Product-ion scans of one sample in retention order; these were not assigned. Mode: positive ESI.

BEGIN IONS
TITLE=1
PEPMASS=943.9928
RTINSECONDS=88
411.932 52
427.354 79
433.822 59
440.971 83
454.833 75
488.488 107
546.720 91
553.776 55
589.977 52
630.711 63
636.877 48
666.628 63
688.865 83
713.713 79
907.056 71
938.509 75
940.979 67
943.992 999
END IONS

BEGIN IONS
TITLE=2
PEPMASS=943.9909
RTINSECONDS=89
282.915 72
290.054 105
321.897 67
335.971 126
337.919 101
339.916 89
344.887 101
379.170 89
400.758 67
430.887 97
433.943 97
442.871 76
451.487 93
494.862 55
507.493 101
516.484 114
539.817 76
543.948 76
581.724 59
587.279 46
604.953 105
686.679 80
696.622 97
698.641 55
740.751 51
807.871 84
839.766 80
852.928 59
941.001 122
943.992 999
END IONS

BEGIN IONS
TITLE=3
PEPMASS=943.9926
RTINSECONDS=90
83.017 88
288.852 166
336.854 106
549.286 106
677.975 69
689.737 79
886.572 51
902.016 51
922.009 111
926.609 92
940.988 120
943.988 999
END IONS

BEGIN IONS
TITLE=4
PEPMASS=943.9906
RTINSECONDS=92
95.011 97
147.953 110
247.945 87
290.952 64
325.754 110
344.329 124
453.921 110
459.902 92
535.893 138
545.744 69
789.987 60
940.979 83
943.987 999
END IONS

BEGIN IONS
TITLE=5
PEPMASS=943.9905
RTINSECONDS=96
218.860 72
230.962 76
250.917 76
288.829 105
315.106 153
372.793 105
423.668 67
481.880 105
485.933 205
492.919 105
495.826 53
542.652 62
545.950 62
662.066 100
669.852 67
739.721 81
828.962 76
902.001 62
925.586 62
943.987 999
END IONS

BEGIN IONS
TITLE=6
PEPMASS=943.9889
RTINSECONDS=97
151.973 64
260.830 53
306.009 95
339.920 109
416.821 102
451.861 78
454.921 67
472.675 56
498.332 95
527.752 67
623.710 60
760.700 39
767.981 53
769.965 71
789.943 56
791.022 78
824.754 49
843.890 39
886.964 42
918.762 53
941.511 85
943.989 999
END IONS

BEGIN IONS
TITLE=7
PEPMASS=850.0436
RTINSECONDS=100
149.940 41
177.005 44
179.959 38
233.978 35
243.936 86
244.920 32
245.938 100
246.912 100
248.919 59
258.960 32
264.932 31
297.932 58
315.939 47
319.949 48
344.922 41
348.968 44
368.717 31
435.458 31
541.961 31
563.966 66
675.992 40
693.994 35
807.900 49
807.999 999
809.011 230
809.988 45
850.053 85
END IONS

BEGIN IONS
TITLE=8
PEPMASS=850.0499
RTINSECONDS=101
125.986 44
134.012 41
167.070 31
175.991 65
177.990 30
182.971 50
183.960 41
221.956 40
243.939 81
245.930 147
246.931 52
247.933 50
248.918 31
250.955 34
273.906 31
278.970 35
299.929 56
319.935 31
329.988 34
339.979 31
342.933 31
365.927 35
471.974 53
477.944 37
544.978 33
555.816 42
563.969 35
629.134 37
643.757 49
655.980 76
675.964 67
688.550 33
699.288 42
807.999 999
809.008 157
850.038 89
END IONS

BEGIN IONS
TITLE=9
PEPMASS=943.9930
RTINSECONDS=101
227.087 95
232.918 102
247.751 45
249.895 72
337.102 42
368.855 79
410.768 42
537.886 83
539.191 79
552.005 45
565.959 72
636.771 61
677.942 72
695.140 72
713.735 61
761.604 68
774.677 45
943.988 999
END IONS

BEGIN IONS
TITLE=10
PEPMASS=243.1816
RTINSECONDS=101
81.073 73
84.079 105
95.088 113
97.063 47
99.978 56
101.022 64
102.091 680
102.967 59
123.121 274
125.104 32
154.973 39
171.032 73
172.120 61
175.024 47
177.153 54
179.000 42
198.078 61
200.960 32
210.861 27
218.982 61
220.051 32
243.183 999
END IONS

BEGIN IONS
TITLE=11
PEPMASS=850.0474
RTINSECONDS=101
92.030 53
161.974 51
164.965 51
165.935 53
175.991 123
183.963 53
224.027 72
228.914 132
234.950 46
246.921 102
248.918 74
255.941 49
266.918 53
291.936 44
313.972 76
327.982 44
337.947 88
359.956 44
368.977 44
431.945 60
450.911 65
471.962 56
540.805 49
543.982 56
566.693 44
611.394 70
643.769 72
651.752 46
655.979 125
675.936 46
675.983 130
693.986 44
807.019 63
808.001 999
808.999 345
850.048 276
END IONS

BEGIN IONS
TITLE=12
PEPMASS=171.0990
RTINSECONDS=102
79.048 92
84.970 166
85.027 64
85.053 64
111.079 101
131.933 51
142.994 138
149.939 87
150.008 101
153.000 161
171.096 999
END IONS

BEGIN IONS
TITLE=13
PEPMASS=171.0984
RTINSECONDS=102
81.071 81
150.013 153
171.098 999
END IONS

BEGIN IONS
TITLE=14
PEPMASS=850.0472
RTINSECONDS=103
125.991 56
154.992 59
186.963 47
210.911 50
212.916 90
215.963 59
227.922 70
234.961 52
236.956 194
245.938 63
247.932 50
248.918 59
276.954 47
277.951 50
299.923 70
304.030 65
310.928 56
317.936 50
347.986 63
357.934 65
359.946 67
399.941 63
451.945 50
462.987 54
523.936 92
543.959 171
563.964 85
655.974 77
675.979 266
694.009 70
695.982 77
808.002 999
808.866 70
808.998 119
813.247 59
850.047 187
END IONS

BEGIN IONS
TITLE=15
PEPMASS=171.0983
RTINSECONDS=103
84.960 170
121.008 66
126.043 101
126.092 66
139.017 57
144.959 41
149.938 54
158.981 35
167.016 79
167.960 98
171.098 999
END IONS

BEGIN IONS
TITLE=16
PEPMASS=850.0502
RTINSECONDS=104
92.027 48
160.964 43
173.994 41
175.993 39
185.950 54
206.919 58
210.919 48
212.917 86
214.006 48
227.928 61
228.901 60
233.979 41
234.960 50
241.948 74
243.939 76
244.920 58
245.934 268
246.921 82
248.918 82
265.016 67
319.940 56
368.914 37
399.990 47
411.947 37
432.822 43
432.935 50
497.677 58
636.985 45
655.979 74
675.988 56
676.048 41
807.999 999
808.460 41
809.006 149
809.967 45
850.050 130
END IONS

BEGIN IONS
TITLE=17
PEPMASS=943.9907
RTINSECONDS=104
166.043 325
225.107 418
231.914 511
365.948 488
406.820 465
443.769 465
449.989 720
495.912 442
499.795 302
524.878 279
599.369 534
602.217 651
613.881 442
622.736 906
648.746 279
661.130 511
680.647 349
705.586 488
722.712 302
774.826 372
782.467 465
834.547 302
911.308 372
933.092 256
941.491 999
END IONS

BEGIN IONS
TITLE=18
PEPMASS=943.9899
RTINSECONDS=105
451.514 115
506.827 72
539.645 50
564.676 69
681.711 58
736.418 166
757.823 43
920.637 43
940.997 69
943.999 999
END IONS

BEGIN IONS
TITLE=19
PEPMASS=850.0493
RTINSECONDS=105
174.001 65
175.986 135
176.971 92
185.952 65
195.953 50
207.025 85
210.919 45
227.923 90
232.922 45
241.948 55
245.934 150
246.918 155
247.930 80
248.910 102
254.988 55
255.956 80
280.828 47
302.924 55
338.935 65
339.933 50
340.875 50
442.980 52
471.963 62
523.933 47
528.858 47
543.969 90
602.828 67
603.630 72
656.964 72
675.983 155
690.635 52
693.992 120
807.265 75
808.009 999
809.003 282
850.048 195
END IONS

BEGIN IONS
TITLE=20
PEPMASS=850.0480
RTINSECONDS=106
151.005 47
155.982 50
165.939 54
175.989 52
188.062 45
235.965 50
243.941 63
245.937 288
248.914 146
254.970 45
285.117 52
319.937 67
357.959 52
359.948 56
378.996 56
388.979 52
411.964 54
431.951 47
451.945 74
471.986 112
480.012 70
480.042 83
527.817 79
544.003 52
563.974 106
592.022 52
668.414 63
669.051 45
675.969 274
676.989 65
694.015 101
807.831 52
808.002 999
808.492 63
808.997 155
850.051 97
END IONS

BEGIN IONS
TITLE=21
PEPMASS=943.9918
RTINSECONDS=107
316.170 72
329.881 77
335.886 68
409.996 89
417.345 115
600.606 77
625.762 55
644.018 89
647.907 72
657.962 51
688.963 68
714.870 89
750.494 85
786.588 102
788.852 72
845.798 55
850.040 68
866.397 77
943.992 999
END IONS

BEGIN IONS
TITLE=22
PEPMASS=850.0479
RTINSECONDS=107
130.057 57
154.996 54
172.967 36
175.993 115
180.075 38
220.962 36
227.929 69
234.973 50
245.939 176
246.917 69
250.911 44
264.937 63
315.943 69
319.928 44
320.906 48
328.002 42
339.918 46
369.003 52
373.976 40
380.879 38
389.932 36
431.952 40
432.928 44
434.973 38
543.955 79
563.955 36
593.967 36
651.736 42
652.776 40
675.980 143
676.357 57
696.003 46
780.630 46
804.737 40
807.999 999
808.996 172
END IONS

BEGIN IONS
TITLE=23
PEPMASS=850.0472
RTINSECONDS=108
185.067 38
234.964 78
246.923 43
248.919 61
250.916 33
300.992 33
431.959 46
543.943 38
560.845 31
675.983 156
718.709 32
789.364 35
808.000 999
809.012 189
850.040 167
END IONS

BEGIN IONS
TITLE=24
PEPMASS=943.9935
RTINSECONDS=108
199.022 68
265.867 36
332.851 74
336.955 65
346.853 77
446.884 56
520.841 41
545.944 44
565.962 53
581.784 50
587.542 92
624.772 56
675.607 77
726.664 50
789.981 53
808.004 33
808.866 39
863.971 39
931.681 50
943.985 999
END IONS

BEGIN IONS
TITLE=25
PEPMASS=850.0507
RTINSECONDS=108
175.985 38
245.938 68
246.921 82
392.357 39
471.942 33
563.960 47
583.964 44
807.892 32
808.004 999
808.999 176
850.050 138
END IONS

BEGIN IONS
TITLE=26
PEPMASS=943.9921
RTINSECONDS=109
239.091 38
351.042 76
352.791 53
419.866 48
428.148 61
490.989 41
507.492 84
508.803 30
547.205 28
566.984 38
789.970 33
805.741 35
844.443 63
893.544 28
930.074 28
940.980 109
941.495 48
943.996 999
END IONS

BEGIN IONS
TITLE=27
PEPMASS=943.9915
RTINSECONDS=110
458.934 126
492.780 99
500.663 95
550.922 130
574.004 99
619.501 112
638.408 117
662.716 63
692.710 67
694.430 81
740.793 50
934.813 90
943.998 999
END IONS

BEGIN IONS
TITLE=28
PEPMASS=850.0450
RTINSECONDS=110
80.948 46
163.943 33
164.955 41
175.990 41
182.959 76
212.909 41
221.948 49
229.935 35
243.936 32
243.966 55
245.936 63
246.915 57
250.914 35
309.947 38
359.947 79
361.949 38
449.961 39
453.936 35
458.962 33
481.957 32
523.934 33
543.990 38
584.988 35
635.977 46
656.996 32
675.979 123
676.036 35
677.021 50
693.987 44
694.032 38
707.734 33
753.054 35
808.002 999
809.001 74
813.013 35
850.043 143
END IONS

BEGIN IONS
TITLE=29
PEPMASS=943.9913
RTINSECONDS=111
210.914 53
321.929 32
335.936 42
430.758 47
491.981 38
494.384 32
526.835 28
670.570 53
677.979 42
710.681 34
718.557 30
784.223 46
789.999 28
804.600 28
882.957 32
909.874 27
919.748 21
940.951 27
943.987 999
END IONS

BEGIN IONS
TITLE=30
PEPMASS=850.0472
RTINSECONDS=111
155.978 53
173.083 45
175.992 38
182.968 42
188.963 37
207.927 58
212.918 53
243.939 90
245.911 43
246.856 50
248.909 60
258.968 58
276.977 42
299.913 40
317.930 40
324.931 37
335.952 33
339.918 38
359.944 50
412.942 33
439.996 40
563.962 63
564.948 40
581.752 35
684.841 33
693.992 105
695.975 38
807.044 47
808.000 999
808.996 256
809.385 33
813.273 32
850.037 115
END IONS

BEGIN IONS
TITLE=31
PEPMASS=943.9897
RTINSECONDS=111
212.069 99
225.067 60
279.193 89
287.979 66
334.777 79
356.781 99
524.703 79
543.265 73
581.799 56
608.951 60
665.004 103
666.753 46
725.224 99
733.139 40
770.497 73
771.949 36
772.258 40
789.986 73
810.573 60
874.595 109
902.958 53
914.238 60
944.000 999
END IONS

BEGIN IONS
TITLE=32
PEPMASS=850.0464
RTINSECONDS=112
185.938 33
216.953 31
226.950 33
228.909 48
245.934 137
248.911 55
254.972 48
299.930 117
301.939 39
316.945 33
319.929 78
328.965 36
451.953 36
460.988 34
471.980 38
494.877 39
543.941 34
635.965 35
655.965 35
675.988 119
693.472 44
695.994 34
807.749 34
808.003 999
809.001 197
850.047 69
END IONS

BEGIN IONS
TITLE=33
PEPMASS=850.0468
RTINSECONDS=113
154.993 57
165.945 32
206.970 50
210.916 40
225.933 42
227.928 48
228.922 38
229.958 40
243.945 99
245.932 151
245.970 52
246.923 40
247.930 99
248.917 54
300.928 38
319.931 50
374.824 38
389.931 36
411.950 54
431.960 61
432.016 34
452.955 46
487.747 40
522.591 42
543.975 123
561.975 65
563.971 42
567.786 54
672.697 38
675.976 87
693.967 75
807.876 48
808.005 999
808.992 115
812.421 42
850.042 34
END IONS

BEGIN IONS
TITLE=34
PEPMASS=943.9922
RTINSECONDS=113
199.064 42
358.935 39
426.851 39
433.928 54
442.484 52
456.935 29
507.508 52
540.852 39
623.736 44
641.002 37
665.802 37
820.658 59
866.985 52
902.531 37
943.988 999
END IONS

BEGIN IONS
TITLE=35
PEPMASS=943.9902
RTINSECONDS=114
187.051 68
216.971 91
310.803 110
438.796 73
453.812 55
482.736 78
486.539 68
568.760 146
624.623 73
669.742 50
728.846 73
824.552 78
826.408 73
940.993 146
943.987 999
END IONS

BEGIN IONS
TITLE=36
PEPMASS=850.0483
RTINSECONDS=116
95.012 51
143.031 45
161.960 45
164.958 74
185.969 49
225.928 49
227.917 51
234.976 69
243.937 69
245.939 82
246.918 82
248.917 60
254.973 42
295.919 54
296.926 49
319.042 62
319.933 74
337.912 49
337.947 51
359.945 47
411.941 62
431.954 96
451.945 51
536.364 49
543.967 194
563.971 114
635.963 78
654.897 51
675.980 214
693.976 65
716.626 67
807.874 96
808.004 999
808.109 62
809.011 210
850.057 78
END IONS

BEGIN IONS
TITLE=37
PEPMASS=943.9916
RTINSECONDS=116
180.884 92
288.870 101
451.990 80
454.781 97
458.161 126
486.710 84
531.735 67
548.712 76
566.718 76
620.817 92
657.957 46
664.738 76
738.796 59
807.590 50
940.988 63
941.269 118
943.996 999
END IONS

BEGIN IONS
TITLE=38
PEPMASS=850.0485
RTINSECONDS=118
149.955 33
153.940 33
166.954 36
209.935 33
212.916 30
227.926 32
235.980 55
244.930 39
245.934 72
248.921 41
250.912 36
266.926 30
274.914 40
293.260 33
320.923 44
327.985 30
431.944 34
471.967 30
563.958 59
583.969 34
622.655 33
675.984 101
693.970 32
808.001 999
809.006 98
850.038 167
END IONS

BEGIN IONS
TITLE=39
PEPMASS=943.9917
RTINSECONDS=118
175.981 95
308.973 62
359.344 104
384.836 75
436.791 50
504.805 54
657.975 87
675.477 124
705.149 100
762.930 62
771.816 62
776.104 54
790.821 79
858.700 50
943.995 999
END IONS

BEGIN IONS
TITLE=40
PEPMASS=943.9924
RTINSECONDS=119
183.021 86
428.993 93
583.559 62
594.767 58
600.806 105
632.665 43
655.901 93
657.917 43
679.959 54
753.077 51
849.596 78
849.694 101
901.999 43
933.114 97
936.123 47
943.985 999
END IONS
